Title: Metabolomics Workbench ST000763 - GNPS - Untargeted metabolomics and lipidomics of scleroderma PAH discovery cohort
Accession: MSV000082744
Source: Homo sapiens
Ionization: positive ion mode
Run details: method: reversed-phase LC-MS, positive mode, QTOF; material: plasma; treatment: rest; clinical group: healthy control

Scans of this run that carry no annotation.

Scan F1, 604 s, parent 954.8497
954.8433:100 102.1286:19 88.1135:3 820.7430:1 951.6841:1 937.7568:1 649.5230:1 673.5040:1 625.5147:1

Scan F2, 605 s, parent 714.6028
369.3522:100 714.6102:68 385.3476:10 147.1125:7 219.2114:7 257.2302:6 161.1349:4 367.3346:4 368.3376:3 259.2325:3

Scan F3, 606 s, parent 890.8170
890.8108:100 88.1136:53 577.5187:32 603.5325:10 873.7462:6 575.5027:5 887.9667:2 617.5152:1 591.5003:1

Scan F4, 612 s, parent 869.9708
782.5910:100 782.5584:96 575.4985:43 571.4619:43 570.5850:43 804.4946:38 572.5785:32 551.5017:31 852.7990:26 613.4810:22

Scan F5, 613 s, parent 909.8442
909.8423:100 891.8309:67 601.5176:20 599.5019:17 605.6044:12 603.5297:12 892.7533:10 587.5917:9 588.5015:9 881.7621:9

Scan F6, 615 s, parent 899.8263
882.7604:100 600.5052:91 602.5203:78 604.5363:78 599.5023:60 601.5180:49 603.5341:48 626.5217:43 576.5065:35 575.5034:21

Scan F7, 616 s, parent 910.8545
589.5187:100 892.8475:68 893.7589:38 623.5007:25 591.5339:24 828.7115:22 611.5026:21 613.5196:20 563.5035:16 625.5180:15

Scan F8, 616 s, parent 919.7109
919.7134:100 88.1136:11 604.5382:3 603.5334:2 89.1167:1 102.1284:1 578.5190:1

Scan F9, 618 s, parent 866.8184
866.8123:100 88.1138:19 549.4955:2 524.4720:2 523.4806:2 551.5016:1 579.5266:1 550.4830:1 806.7296:1 549.4663:1

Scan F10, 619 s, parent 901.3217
578.5204:100 579.5269:99 577.5116:44 627.5228:39 883.7653:34 601.5056:32 626.5219:25 600.5069:19 580.5257:11 901.3162:10

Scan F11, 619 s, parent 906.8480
906.8430:100 102.1294:35 74.0984:1

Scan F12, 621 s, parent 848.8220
575.5007:100 549.4853:80 551.5011:73 577.5157:55 603.5325:45 831.7424:12 547.4719:11 263.2375:6 313.2743:6 846.0571:5

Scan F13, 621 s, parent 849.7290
576.5046:100 575.5015:72 552.5049:70 550.4898:69 551.5016:52 549.4865:52 578.5201:50 604.5377:38 577.5175:30 603.5350:17

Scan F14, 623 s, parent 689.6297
370.3556:100 369.3525:46

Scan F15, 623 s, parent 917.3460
612.8839:100 917.3433:99 613.8907:78 611.8798:23 614.8956:16 914.4122:2

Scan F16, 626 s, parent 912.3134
912.3148:100 609.8656:20 608.8614:19 607.8545:18 610.8707:14 591.5326:13 611.8796:9 612.8811:6 895.7736:4 894.8586:4

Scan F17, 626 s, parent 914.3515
610.8737:100 609.8644:83 611.8775:71 612.8846:39 895.8659:23 613.8901:16 592.5369:10 608.8586:8 591.5355:5 626.5218:3

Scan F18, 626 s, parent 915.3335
915.3312:100 611.8789:33 610.8719:31 612.8848:20 613.8890:8 609.8703:3 896.8679:2 614.8930:1 592.5447:1

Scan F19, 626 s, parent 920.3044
615.8964:100 614.8950:71 613.8903:28 616.8956:4 612.8903:3

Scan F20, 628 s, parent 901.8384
578.5230:100 602.5229:98 604.5389:75 884.7794:68 577.5199:67 628.5389:66 601.5205:57 603.5364:41 600.5081:38 606.5548:36

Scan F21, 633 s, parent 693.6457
371.3595:100 370.3554:86 372.3615:41 369.3523:26 676.6111:4 162.1358:2 147.1174:2

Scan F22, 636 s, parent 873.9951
576.5087:100 574.5972:80 575.4984:60 856.7384:54 600.5159:42 870.7505:26 856.8398:26 574.4813:18 786.5858:18 578.5101:15

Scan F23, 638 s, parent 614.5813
369.3528:100 614.5894:21 281.0118:6 579.3727:4 161.1319:4 563.3600:3 243.2096:3 175.1481:3

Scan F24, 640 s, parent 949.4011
949.4003:100 644.9444:25 645.9474:13 612.8813:13 613.8907:6 102.1292:4 643.9366:3 645.9738:2 913.4235:1 88.1123:1

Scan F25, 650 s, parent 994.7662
994.7663:100 909.7825:44 936.8177:14 912.7980:13 673.6042:11 934.7702:7 738.6937:6 625.5021:6 977.8522:5 872.7797:5

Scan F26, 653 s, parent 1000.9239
1000.9238:100 88.1134:10 866.8110:6 579.5352:6 689.6597:3 899.7869:2 919.5986:2 350.3449:2 866.7770:1 899.8864:1

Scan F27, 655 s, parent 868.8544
581.5413:100 580.5374:90 579.5344:27

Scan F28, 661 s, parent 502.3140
502.3163:100 88.1138:38 485.3405:8 443.2831:2 285.2404:2 257.2110:2 89.0613:1 102.1273:1

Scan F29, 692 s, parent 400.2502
88.1132:100 400.2479:42 271.1559:7 383.2755:6 102.1267:4 382.3223:2

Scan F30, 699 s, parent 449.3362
449.3402:100 59.0627:50 102.1287:5 88.1133:1

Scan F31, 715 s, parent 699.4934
699.4896:100 601.5137:21 579.5339:17 639.1600:3 595.1685:1

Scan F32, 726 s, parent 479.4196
88.1135:100 89.1167:23

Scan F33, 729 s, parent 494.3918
102.1285:100 103.1320:43 104.1347:5 88.1134:4 60.0836:2

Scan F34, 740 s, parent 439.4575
88.1136:100 439.4614:73 352.3584:13 102.1284:10 352.2093:9 422.3560:4 338.2128:3 89.1148:3 269.1584:3

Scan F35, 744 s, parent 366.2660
279.0937:100 88.1133:81 366.2642:23 201.0461:10 331.2521:4 223.1071:3 349.2941:2

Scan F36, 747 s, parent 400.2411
88.1135:100 383.2803:6 271.1537:5 102.1290:3

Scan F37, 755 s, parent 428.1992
102.1284:100 88.1132:77 428.1985:70 271.1521:4 185.1182:4 367.9455:3 341.2011:3 341.2207:3 116.1421:2 186.1235:2

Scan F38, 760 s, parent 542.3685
542.3722:100 507.3350:80 225.0060:27 525.3477:14 253.0378:10 235.0275:9 495.3009:8 477.2887:7 237.0414:4 525.3939:4

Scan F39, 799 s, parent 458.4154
88.1133:100 458.4190:84 398.2968:20 441.3213:7 102.1289:4 441.3709:2

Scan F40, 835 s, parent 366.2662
279.0932:100 88.1134:76 366.2648:26 201.0462:10 331.2517:4 349.2604:2 223.1061:2

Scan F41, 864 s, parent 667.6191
370.3546:100 667.6214:79 369.3525:74 632.5360:4 147.1175:3 161.1316:2 135.1176:2

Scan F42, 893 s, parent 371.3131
371.3083:100 88.1135:41 129.0547:33 59.0633:27 102.1292:20 284.1959:15 268.2617:15 259.1904:14 111.0438:14 241.1785:12

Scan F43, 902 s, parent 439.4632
88.1132:100 439.4630:72 352.3574:17 102.1292:9 352.2147:6 269.1596:3 338.2153:3 398.2934:2 89.1165:2 379.2372:2

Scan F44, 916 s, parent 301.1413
180.9783:100 301.1422:99 214.1553:59 88.1134:21 241.0355:19 284.1785:11 222.9060:11 127.0868:11 240.9212:7 284.2967:6

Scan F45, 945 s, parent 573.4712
573.4631:100 59.0632:17 513.1854:3 538.3243:3 413.2653:2 88.1140:1 412.3506:1 182.1635:1 356.2867:1 556.3450:1

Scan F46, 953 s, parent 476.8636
398.8416:100 432.9717:86 416.8999:81 263.0172:70 128.9512:69 433.0831:54 416.8594:49 88.1141:49 303.0454:48 269.0299:45

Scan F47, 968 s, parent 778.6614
778.6569:100 743.6209:94 473.3286:26 221.0481:16 761.6306:13 725.6153:8 461.2933:6 491.3398:5 237.0423:4 713.5744:3

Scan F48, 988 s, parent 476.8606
263.0162:100 416.8478:92 416.9847:86 432.9715:82 347.9932:63 416.8925:57 128.9534:51 372.9123:43 345.1046:42 86.0996:42

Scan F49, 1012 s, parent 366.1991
279.0937:100 88.1133:68 366.1998:33 201.0461:10 331.2507:4 223.1085:2

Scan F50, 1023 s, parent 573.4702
573.4655:100 59.0641:18 253.9835:1 183.1606:1 88.1113:1 412.3497:1 513.1757:1 513.2012:1 411.3462:1 356.2879:1

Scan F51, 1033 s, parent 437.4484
88.1133:100 437.4461:70 350.3409:12 392.2887:6 377.2433:6 350.2173:5 377.1921:4 102.1287:4 149.0237:4 354.1852:3

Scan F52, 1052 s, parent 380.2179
102.1284:100 380.2156:61 279.0937:53 88.1134:18 363.3123:8 259.9381:5 201.0461:4 345.2459:4 301.8768:4 251.0486:3

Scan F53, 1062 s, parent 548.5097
548.5026:100 475.4154:90 419.3522:82 149.0596:34 167.0711:19 107.0500:15 531.4752:12 102.1295:6 489.2504:6 163.1108:5

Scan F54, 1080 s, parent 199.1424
199.1450:100 98.9769:38 157.9748:37 158.0129:23 157.0987:15 98.9606:12 57.9380:9 181.1200:9 140.0018:9 138.9695:8

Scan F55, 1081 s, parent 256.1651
239.1407:100 163.0754:80 127.0875:33 105.0346:23 214.1554:16 133.0845:11 197.1297:11 197.0919:10 84.0820:10 85.0388:8

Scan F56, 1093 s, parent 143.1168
143.1184:100 101.1080:52 59.0635:32 84.0826:26 102.0925:18 60.0476:9 82.9981:4 101.0089:2 101.0359:2 83.9989:1

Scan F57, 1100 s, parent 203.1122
82.9997:100 143.0564:92 101.0092:81 203.1129:44 143.0198:36 161.0644:11 102.0925:11 173.1076:10 161.0964:9 125.0219:8
